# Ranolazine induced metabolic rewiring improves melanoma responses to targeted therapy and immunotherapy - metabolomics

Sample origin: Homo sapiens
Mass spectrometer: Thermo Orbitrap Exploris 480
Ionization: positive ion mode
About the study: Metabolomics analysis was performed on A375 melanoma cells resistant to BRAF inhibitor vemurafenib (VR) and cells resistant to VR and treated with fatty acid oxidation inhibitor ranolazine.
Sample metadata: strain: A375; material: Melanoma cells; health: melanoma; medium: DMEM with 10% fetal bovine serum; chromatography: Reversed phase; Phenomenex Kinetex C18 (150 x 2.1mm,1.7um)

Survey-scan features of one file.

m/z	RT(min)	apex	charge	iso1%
204.967	0.58	4.2e4	-	-
100.011	0.59	1.5e5	-	-
190.979	0.59	1.2e5	-	-
151.950	0.59	9.0e4	-	-
85.045	0.59	8.8e4	-	-
111.519	0.59	8.7e4	-	-
91.006	0.59	8.6e4	-	-
185.983	0.59	6.6e4	-	-
132.121	0.59	6.3e4	-	-
153.949	0.59	6.0e4	-	-
129.102	0.59	5.9e4	-	-
126.055	0.59	5.2e4	-	-
406.241	0.59	4.3e4	-	-
215.993	0.59	4.1e4	-	-
194.975	0.59	4.1e4	-	-
83.039	0.59	6.3e5	-	-
94.546	0.59	4.3e5	-	-
149.953	0.59	1.6e5	-	-
97.552	0.59	1.3e5	-	-
71.529	0.59	1.0e5	-	-
192.976	0.59	7.8e4	-	-
103.050	0.59	7.1e4	-	-
103.552	0.59	6.8e4	-	-
103.055	0.59	6.4e4	-	-
97.055	0.59	6.0e4	-	-
179.064	0.59	5.8e4	-	-
267.195	0.59	4.6e4	-	-
201.123	0.59	3.9e4	-	-
74.531	0.60	8.9e5	-	-
102.553	0.60	6.1e5	-	-
123.040	0.60	5.6e5	1	14
95.044	0.60	4.6e5	1	5
74.033	0.60	2.9e5	-	-
152.036	0.60	2.7e5	-	-
100.025	0.60	1.6e5	-	-
82.014	0.60	1.5e5	-	-
233.618	0.60	1.5e5	-	-
169.046	0.60	1.2e5	-	-
250.960	0.60	1.2e5	-	-
242.623	0.60	1.0e5	-	-
141.051	0.60	8.2e4	-	-
82.039	0.60	7.6e4	-	-
227.945	0.60	5.8e4	-	-
114.091	0.60	5.0e4	-	-
149.023	0.60	4.5e4	-	-
74.032	0.60	8.1e5	-	-
110.009	0.60	7.0e5	1	12
128.019	0.60	7.0e5	1	12
94.547	0.60	2.8e5	-	-
89.545	0.60	2.3e5	-	-
91.542	0.60	1.6e5	-	-
72.028	0.60	1.1e5	-	-
84.038	0.60	8.7e4	-	-
242.000	0.60	8.4e4	-	-
103.053	0.60	8.2e4	-	-
156.051	0.60	6.6e4	-	-
265.016	0.60	6.6e4	-	-
197.117	0.60	4.2e4	-	-
147.113	0.61	8.0e5	-	-
325.161	0.61	1.5e5	-	-
377.677	0.61	5.5e4	-	-
204.957	0.62	9.1e5	1	12
304.894	0.62	1.8e5	-	-
372.882	0.62	1.1e5	-	-
217.105	0.62	1.1e5	-	-
340.932	0.62	8.4e5	1	14
408.919	0.62	8.3e5	1	15
175.119	0.62	7.0e5	-	-
476.907	0.62	6.7e5	1	18
544.894	0.62	6.2e5	1	18
146.165	0.62	5.7e5	-	-
156.077	0.62	4.2e5	-	-
140.068	0.62	4.1e5	-	-
298.187	0.62	1.4e5	-	-
288.922	0.62	1.2e5	-	-
440.869	0.62	1.1e5	-	-
613.884	0.62	1.1e5	-	-
220.934	0.62	9.3e4	-	-
896.330	0.62	8.9e4	-	-
726.861	0.62	8.1e4	-	-
614.879	0.62	6.0e4	-	-
256.962	0.62	5.5e4	-	-
748.856	0.62	4.5e5	1	25
680.869	0.62	4.4e5	1	34
861.835	0.62	2.8e5	-	-
827.841	0.62	2.8e5	1	35
725.860	0.62	2.8e5	2	51
623.879	0.62	2.5e5	-	-
72.081	0.62	2.3e5	-	-
884.831	0.62	2.3e5	-	-
767.841	0.62	1.9e5	-	-
801.835	0.62	1.6e5	-	-
259.064	0.62	1.3e5	-	-
835.828	0.62	1.2e5	-	-
862.336	0.62	1.1e5	-	-
531.014	0.62	9.7e4	-	-
828.343	0.62	9.0e4	2	111
869.822	0.62	7.8e4	-	-
245.078	0.62	6.3e4	-	-
657.873	0.63	3.2e5	2	56
